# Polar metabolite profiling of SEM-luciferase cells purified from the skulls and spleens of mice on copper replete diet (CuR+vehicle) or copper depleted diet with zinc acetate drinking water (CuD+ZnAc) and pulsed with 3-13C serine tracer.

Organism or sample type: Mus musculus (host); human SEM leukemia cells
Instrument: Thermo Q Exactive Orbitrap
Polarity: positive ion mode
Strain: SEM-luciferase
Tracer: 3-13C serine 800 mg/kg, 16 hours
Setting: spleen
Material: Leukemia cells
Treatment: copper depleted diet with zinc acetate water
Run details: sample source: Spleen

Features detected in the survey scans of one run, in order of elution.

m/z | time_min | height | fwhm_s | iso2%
117.102 | 2.65 | 2.1e5 | 9 | -
253.094 | 2.67 | 4.7e5 | 15 | -
113.070 | 2.67 | 2.6e5 | 9 | -
294.106 | 2.67 | 2.4e5 | 23 | -
213.166 | 2.67 | 2.4e5 | 9 | -
358.242 | 2.67 | 2.1e5 | 5 | -
109.101 | 2.67 | 2.0e5 | 18 | -
836.517 | 2.68 | 3.0e5 | 7 | -
301.193 | 2.68 | 2.9e5 | 11 | -
726.505 | 2.68 | 2.9e5 | 37 | -
100.075 | 2.68 | 2.8e5 | 18 | -
158.096 | 2.68 | 2.7e5 | 15 | -
216.156 | 2.70 | 2.4e5 | 16 | -
194.117 | 2.70 | 2.4e5 | 48 | -
157.169 | 2.70 | 2.3e5 | 10 | -
822.605 | 2.70 | 2.0e5 | 8 | -
488.859 | 2.74 | 6.4e5 | 13 | -
911.824 | 2.74 | 3.0e5 | 10 | -
820.589 | 2.74 | 2.7e5 | 23 | -
775.571 | 2.74 | 2.7e5 | 11 | -
815.602 | 2.74 | 2.0e5 | 30 | -
90.177 | 2.74 | 1.9e5 | 13 | -
155.081 | 2.76 | 9.5e5 | 11 | -
457.278 | 2.76 | 8.7e5 | 94 | -
498.849 | 2.76 | 7.0e5 | 21 | -
902.829 | 2.76 | 2.9e5 | 8 | -
219.054 | 2.76 | 2.9e5 | 16 | -
144.065 | 2.76 | 2.8e5 | 18 | -
136.039 | 2.76 | 2.8e5 | 13 | -
84.620 | 2.76 | 2.6e5 | 22 | -
577.380 | 2.76 | 2.6e5 | 25 | -
254.153 | 2.76 | 2.5e5 | 17 | -
304.288 | 2.76 | 2.4e5 | 64 | -
468.360 | 2.76 | 2.4e5 | 26 | -
186.148 | 2.76 | 2.3e5 | 5 | -
791.506 | 2.76 | 2.1e5 | 6 | -
136.021 | 2.76 | 2.1e5 | 15 | -
781.562 | 2.76 | 1.9e5 | 10 | -
900.831 | 2.78 | 1.0e6 | 11 | -
170.092 | 2.78 | 5.2e5 | 13 | -
